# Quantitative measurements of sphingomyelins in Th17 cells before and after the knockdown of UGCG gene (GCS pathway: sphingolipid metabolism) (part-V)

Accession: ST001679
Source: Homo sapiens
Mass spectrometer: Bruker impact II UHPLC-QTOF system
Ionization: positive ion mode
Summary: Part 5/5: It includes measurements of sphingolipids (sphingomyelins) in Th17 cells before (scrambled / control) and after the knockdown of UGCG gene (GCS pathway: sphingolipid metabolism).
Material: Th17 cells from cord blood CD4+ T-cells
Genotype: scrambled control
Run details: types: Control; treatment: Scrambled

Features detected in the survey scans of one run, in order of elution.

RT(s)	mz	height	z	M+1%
50	325.162	1.0e3	-	-
50	234.184	1.0e3	-	-
50	219.045	9.4e2	-	-
50	579.360	9.2e2	2	76
50	227.163	8.0e2	-	-
50	213.146	7.9e2	-	-
50	362.215	7.8e2	-	-
50	337.103	7.6e2	-	-
50	487.069	2.4e3	1	26
50	255.157	2.2e3	-	-
50	239.162	1.6e3	-	-
50	535.333	1.6e3	2	46
50	253.140	1.4e3	-	-
50	365.136	1.3e3	-	-
50	281.172	1.3e3	-	-
50	283.188	1.2e3	-	-
50	241.141	1.2e3	-	-
50	304.228	1.2e3	-	-
50	295.188	1.1e3	-	-
50	317.189	1.0e3	-	-
50	432.278	1.0e3	-	-
50	516.206	1.0e3	-	-
50	788.476	1.0e3	-	-
50	350.252	9.6e2	-	-
50	308.184	9.6e2	-	-
50	309.166	9.1e2	-	-
50	237.146	9.1e2	-	-
50	237.183	8.9e2	-	-
50	447.280	8.6e2	2	63
50	656.397	8.1e2	-	-
50	293.113	8.0e2	-	-
50	327.199	8.0e2	-	-
50	227.081	7.7e2	-	-
50	249.181	7.6e2	-	-
51	234.205	1.6e3	-	-
51	331.129	1.1e3	-	-
51	279.157	1.1e3	-	-
51	469.294	1.1e3	2	55
51	495.831	1.0e3	1	44
51	265.178	1.0e3	-	-
51	255.194	9.6e2	-	-
51	378.210	9.5e2	-	-
51	331.001	9.4e2	-	-
51	491.809	9.3e2	-	-
51	513.822	9.2e2	2	38
51	297.167	8.8e2	-	-
51	293.135	8.5e2	-	-
51	700.423	7.8e2	-	-
51	251.162	7.7e2	-	-
51	381.115	7.7e2	-	-
51	364.127	1.5e3	-	-
51	347.124	1.2e3	-	-
51	269.135	1.1e3	-	-
51	293.172	9.7e2	-	-
51	223.130	9.4e2	-	-
51	429.238	8.1e2	-	-
52	315.179	1.0e3	-	-
52	568.187	8.2e2	-	-
53	445.046	4.8e3	1	22
53	226.179	1.9e3	-	-
53	286.896	1.2e3	-	-
53	293.194	8.6e2	-	-
53	489.973	9.6e2	1	44
53	370.934	9.4e2	-	-
53	272.938	8.8e2	-	-
53	529.008	7.7e2	-	-
54	429.072	1.0e3	-	-
54	270.940	1.1e3	-	-
55	354.960	1.4e3	-	-
55	473.999	1.2e3	1	28
55	326.908	8.1e2	-	-
56	352.885	2.1e3	-	-
56	268.923	1.8e3	-	-
56	252.949	1.6e3	-	-
58	313.851	7.6e2	-	-
59	210.077	1.0e3	-	-
64	244.877	1.3e3	-	-
65	242.879	8.1e2	-	-
71	211.122	7.9e2	-	-
74	246.130	2.1e3	-	-
76	254.159	2.4e3	-	-
80	297.039	8.3e2	-	-
97	226.121	9.9e2	-	-
98	283.048	9.1e2	-	-
99	331.000	8.3e2	-	-
101	327.006	1.9e3	-	-
102	329.003	2.3e3	-	-
102	250.999	1.1e3	-	-
103	252.996	7.7e2	-	-
104	226.179	7.9e2	-	-
104	280.187	8.3e2	-	-
105	258.205	7.8e2	-	-
109	249.204	1.0e3	-	-
112	227.199	1.1e3	-	-
117	211.167	1.1e3	-	-
118	296.218	1.3e3	-	-
118	242.210	8.9e2	-	-
119	312.191	1.3e3	1	30
122	415.209	1.1e3	-	-
123	307.047	5.5e3	-	-
125	307.246	2.7e3	-	-
126	308.249	8.1e2	-	-
127	332.160	2.6e3	1	25
128	327.006	1.1e3	-	-
129	399.023	3.7e3	-	-
129	400.008	3.3e3	-	-
129	401.020	2.0e3	-	-
129	427.018	1.7e3	-	-
129	276.194	1.7e3	1	27
129	381.996	7.7e2	-	-
129	402.006	1.9e3	1	27
129	344.039	9.0e2	1	30
130	303.012	9.4e2	-	-
130	410.003	8.5e2	-	-
131	329.003	9.8e2	-	-
131	316.186	1.4e3	-	-
131	308.051	1.2e3	-	-
131	230.246	9.7e2	-	-
132	382.252	8.1e2	-	-
132	365.275	1.8e3	1	31
133	272.256	1.0e3	-	-
135	249.182	9.3e2	-	-
135	389.064	8.0e2	-	-
135	462.391	7.9e2	-	-
135	310.049	7.6e2	-	-
135	306.195	2.5e3	-	-
135	541.282	1.7e3	1	28
136	533.251	3.1e3	1	38
136	531.253	2.5e3	1	33
136	331.178	8.3e2	-	-
136	308.192	1.4e3	-	-
136	227.199	1.3e3	-	-
136	298.199	1.2e3	-	-
138	535.386	1.4e3	1	30
138	289.037	7.5e2	-	-
138	350.173	1.1e3	-	-
139	251.069	7.9e2	-	-
140	295.188	9.0e2	-	-
140	325.141	8.3e2	-	-
141	309.046	3.2e3	-	-
142	342.243	8.9e2	-	-
144	309.204	1.9e3	-	-
144	352.203	1.2e3	-	-
145	343.293	2.8e3	-	-
145	228.267	2.2e3	-	-
145	341.314	1.3e3	-	-
145	381.249	3.7e3	1	25
147	277.178	4.7e3	-	-
147	221.115	3.8e3	1	17
147	380.126	1.3e3	-	-
147	203.104	1.0e3	-	-
147	299.159	8.6e2	-	-
148	294.204	5.1e3	1	20
148	370.214	1.6e3	-	-
148	315.133	1.4e3	-	-
148	278.181	1.2e3	-	-
149	433.355	1.2e3	1	39
150	327.210	4.4e3	-	-
150	597.478	5.1e3	1	43
150	409.077	2.7e3	1	30
150	354.240	1.4e3	-	-
150	347.158	1.1e3	-	-
151	391.199	1.9e3	-	-
151	302.285	2.9e3	1	27
151	328.206	2.2e3	-	-
151	655.501	9.2e2	-	-
152	464.371	1.2e3	-	-
152	719.443	1.2e3	2	76
152	393.198	1.1e3	1	27
152	675.416	2.0e3	2	101
152	697.429	1.7e3	2	66
153	588.381	3.0e3	1	38
153	631.390	3.8e3	2	66
153	244.225	1.3e3	-	-
154	653.403	2.9e3	2	77
154	609.377	5.1e3	2	64
155	587.364	6.0e3	2	64
155	269.245	1.7e3	-	-
156	521.324	6.0e3	2	65
156	266.207	1.1e3	-	-
156	340.355	9.4e2	-	-
156	298.200	8.4e2	-	-
156	980.585	2.3e3	1	50
156	350.252	1.1e3	-	-
156	228.984	1.1e3	-	-
156	1068.633	1.0e3	1	66
156	335.123	9.4e2	-	-
156	313.141	8.5e2	-	-
157	499.311	5.1e3	2	62
157	351.097	2.4e3	1	20
157	1024.609	1.4e3	1	65
157	368.000	8.9e2	-	-
157	537.375	7.8e2	-	-
157	477.298	3.8e3	2	63
157	936.560	3.2e3	1	56
157	366.002	1.6e3	-	-
157	407.028	1.4e3	-	-
157	409.026	9.2e2	-	-
158	892.536	4.5e3	1	56
158	455.286	2.2e3	2	62
158	303.145	9.6e2	-	-
159	848.510	5.1e3	1	52
159	579.290	2.2e3	1	40
159	449.326	7.8e2	-	-
159	271.224	7.8e2	-	-
159	804.485	5.5e3	1	52
159	385.106	1.9e3	-	-
159	697.448	9.5e2	2	77
159	719.963	8.3e2	-	-
159	267.170	8.0e2	-	-
159	631.908	7.6e2	2	55
160	760.459	5.5e3	1	43
160	752.511	1.8e3	-	-
160	796.538	1.3e3	1	44
160	375.059	1.3e3	-	-
160	352.041	1.2e3	1	36
160	312.194	9.6e2	-	-
160	646.406	8.5e2	1	54
160	205.083	4.6e3	-	-
160	358.105	2.9e3	-	-
160	665.462	1.8e3	-	-
160	360.101	1.5e3	-	-
160	200.198	1.4e3	-	-
160	272.108	1.1e3	-	-
160	270.241	1.0e3	-	-
160	353.247	9.7e2	-	-
160	748.537	9.5e2	1	45
161	704.511	1.3e3	1	35
161	281.167	1.0e3	-	-
161	462.350	9.0e2	2	58
161	259.188	8.1e2	-	-
161	716.433	4.1e3	1	57
161	708.485	3.2e3	1	39
161	672.407	3.2e3	1	53
161	361.087	1.4e3	-	-
161	631.408	1.3e3	1	33
161	653.422	9.4e2	-	-
161	753.515	9.3e2	-	-
161	330.207	7.7e2	-	-
162	664.459	4.2e3	-	-
162	280.160	4.2e3	-	-
162	359.089	3.1e3	-	-
162	331.246	3.1e3	1	29
162	660.486	1.5e3	1	37
162	206.087	8.2e2	-	-
162	372.241	2.1e3	-	-
162	628.381	2.1e3	1	47
162	388.215	2.0e3	-	-
162	609.395	1.3e3	2	54
163	576.407	5.7e3	1	39
163	620.433	5.5e3	1	33
163	588.383	2.2e3	1	30
163	342.370	2.0e3	1	28
163	298.344	1.7e3	1	22
163	370.215	1.3e3	-	-
163	389.212	9.8e2	-	-
163	391.199	8.1e2	-	-
163	616.459	1.7e3	1	32
163	597.477	1.4e3	1	53
163	410.283	1.0e3	-	-
163	349.257	8.0e2	-	-
163	300.990	8.0e2	-	-
164	330.262	4.4e3	-	-
164	362.912	2.9e3	1	18
164	572.434	1.6e3	1	30
164	584.354	1.4e3	1	46
164	532.381	5.6e3	1	43
164	403.938	2.0e3	1	24
164	528.407	1.7e3	1	41
164	540.329	9.0e2	1	49
165	289.254	2.4e3	-	-
165	393.306	2.0e3	1	29
165	484.381	1.7e3	1	34
165	429.237	1.0e3	-	-
165	380.922	8.8e2	-	-
165	488.355	5.2e3	1	33
165	409.280	4.5e3	-	-
165	399.248	3.9e3	-	-
165	444.329	3.7e3	1	36
165	371.324	2.5e3	1	27
166	440.355	1.7e3	1	27
166	297.202	1.4e3	-	-
166	257.208	7.6e2	-	-
167	291.251	1.9e3	-	-
167	259.280	1.2e3	-	-
167	590.397	8.5e2	2	116
167	400.303	2.6e3	1	28
167	568.384	1.5e3	2	77
167	496.345	1.3e3	1	37
167	427.264	1.2e3	-	-
167	491.371	1.1e3	2	70
167	490.326	1.0e3	2	55
167	383.277	9.9e2	-	-
167	300.287	9.0e2	-	-
167	275.256	7.7e2	-	-
168	356.277	1.8e3	1	31
168	369.123	1.3e3	1	38
168	396.329	1.1e3	1	30
168	361.974	1.0e3	-	-
168	312.250	9.6e2	-	-
168	214.250	8.5e2	-	-
168	612.411	7.6e2	2	78
168	269.207	1.5e3	-	-
168	313.175	8.7e2	-	-
168	512.340	8.7e2	2	41
168	335.277	8.2e2	-	-
168	604.401	7.6e2	-	-
169	258.277	5.9e3	-	-
169	468.307	3.0e3	1	25
169	546.371	2.1e3	2	72
169	452.319	1.2e3	-	-
169	400.251	1.1e3	-	-
169	443.238	8.0e2	-	-
169	336.308	7.6e2	-	-
169	408.290	8.4e2	-	-
169	628.423	8.2e2	-	-
169	446.301	7.8e2	-	-
170	480.332	4.5e3	2	54
170	502.345	4.0e3	2	56
170	270.313	3.5e3	-	-
170	524.358	3.0e3	2	64
170	584.396	1.1e3	-	-
170	986.653	9.8e2	1	60
170	874.567	9.2e2	-	-
170	368.217	4.4e3	-	-
170	427.065	1.9e3	1	44
170	942.628	1.7e3	1	55
170	297.080	1.3e3	-	-
170	540.371	1.2e3	-	-
170	556.402	1.1e3	-	-
170	472.324	1.0e3	-	-
170	331.265	8.6e2	-	-
170	644.455	8.2e2	-	-
171	458.319	4.2e3	2	53
171	247.225	2.7e3	1	23
171	429.225	1.9e3	1	30
171	411.092	1.3e3	1	41
171	319.282	1.3e3	-	-
171	460.291	1.2e3	-	-
171	830.542	1.2e3	1	66
171	244.877	1.2e3	-	-
171	600.428	8.8e2	-	-
171	352.243	3.6e3	-	-
171	503.202	1.9e3	1	35
171	786.516	1.4e3	1	52
171	413.249	1.3e3	1	34
171	519.176	1.3e3	1	29
171	516.350	8.7e2	-	-
172	898.603	3.4e3	1	56
172	698.464	2.2e3	1	43
172	705.434	1.8e3	2	66
172	459.177	1.7e3	-	-
172	363.307	1.2e3	-	-
172	746.522	1.1e3	-	-
172	299.059	9.1e2	-	-
172	512.412	4.1e3	1	34
172	556.438	3.3e3	1	35
172	424.360	3.1e3	1	31
172	436.306	2.8e3	2	56
172	742.490	1.9e3	1	45
172	600.464	1.8e3	1	45
172	380.334	1.7e3	-	-
172	520.392	1.5e3	2	70
172	468.990	1.1e3	-	-
172	727.448	9.1e2	2	99
172	655.442	7.8e2	-	-
173	468.387	5.2e3	1	27
173	441.186	5.1e3	1	24
173	494.321	2.4e3	-	-
173	683.422	1.7e3	2	90
173	610.413	1.5e3	1	40
173	639.395	3.4e3	2	87
173	661.408	2.3e3	2	98
173	414.293	1.8e3	-	-
173	702.495	1.2e3	1	49
173	392.281	7.8e2	-	-
174	425.212	3.5e3	1	26
174	341.314	3.4e3	1	27
174	403.230	2.4e3	1	28
174	654.439	2.1e3	-	-
174	658.469	1.6e3	1	41
174	361.221	8.6e2	-	-
174	595.368	4.6e3	2	64
174	617.382	3.7e3	2	76
174	571.421	1.1e3	-	-
174	379.269	1.0e3	-	-
174	330.158	8.5e2	-	-
175	325.319	5.9e3	1	27
175	329.157	1.7e3	-	-
175	566.386	1.3e3	1	40
175	586.448	8.3e2	-	-
175	573.355	4.2e3	2	79
175	258.241	1.3e3	-	-
175	1084.642	1.0e3	1	72
176	551.343	5.0e3	2	65
176	614.443	1.8e3	1	46
176	344.224	1.6e3	-	-
176	533.168	9.6e2	-	-
176	410.301	8.9e2	1	43
176	282.046	8.5e2	-	-
